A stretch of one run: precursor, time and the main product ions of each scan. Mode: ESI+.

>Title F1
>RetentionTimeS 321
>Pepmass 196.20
pico 138.0461 intens. 100.0
pico 138.8532 intens. 25.9
pico 181.0932 intens. 2.3
pico 151.9211 intens. 2.3

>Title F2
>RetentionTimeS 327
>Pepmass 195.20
pico 138.0160 intens. 100.0
pico 138.8857 intens. 49.3
pico 152.0307 intens. 3.7
pico 170.0249 intens. 2.5
pico 162.8837 intens. 2.1

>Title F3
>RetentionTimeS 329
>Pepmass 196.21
pico 138.0091 intens. 100.0
pico 151.1565 intens. 6.7
pico 109.8807 intens. 2.5
pico 151.9605 intens. 2.1

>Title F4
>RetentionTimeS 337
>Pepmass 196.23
pico 138.0955 intens. 100.0
pico 139.1419 intens. 17.0

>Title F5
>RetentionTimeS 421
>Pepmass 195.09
pico 137.9529 intens. 100.0
pico 152.1957 intens. 3.5
pico 151.1708 intens. 3.1
pico 181.0945 intens. 2.7

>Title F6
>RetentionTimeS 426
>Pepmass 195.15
pico 137.9577 intens. 100.0
pico 138.8405 intens. 37.0

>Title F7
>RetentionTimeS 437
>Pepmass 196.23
pico 138.0424 intens. 100.0
pico 138.9889 intens. 15.0
pico 139.7165 intens. 3.9
pico 110.3410 intens. 2.5

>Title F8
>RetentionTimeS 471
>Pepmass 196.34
pico 138.0038 intens. 100.0
pico 138.9584 intens. 29.4
pico 151.0414 intens. 3.3

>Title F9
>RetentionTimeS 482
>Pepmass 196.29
pico 137.9663 intens. 100.0
pico 182.0262 intens. 3.3

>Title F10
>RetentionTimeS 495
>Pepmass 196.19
pico 138.0376 intens. 100.0
pico 87.9888 intens. 2.0

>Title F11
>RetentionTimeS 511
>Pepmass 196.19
pico 138.0832 intens. 100.0
pico 139.0328 intens. 11.4
pico 176.8343 intens. 2.6

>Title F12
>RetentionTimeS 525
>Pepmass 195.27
pico 138.0764 intens. 100.0
pico 139.0843 intens. 38.0
pico 151.1714 intens. 5.2
pico 139.9042 intens. 3.6
pico 164.1611 intens. 3.5
pico 154.0463 intens. 3.4

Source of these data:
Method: LCQ Advantage, LC-MS
Run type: blank
Dataset: Moorea producens JHB Metabolome
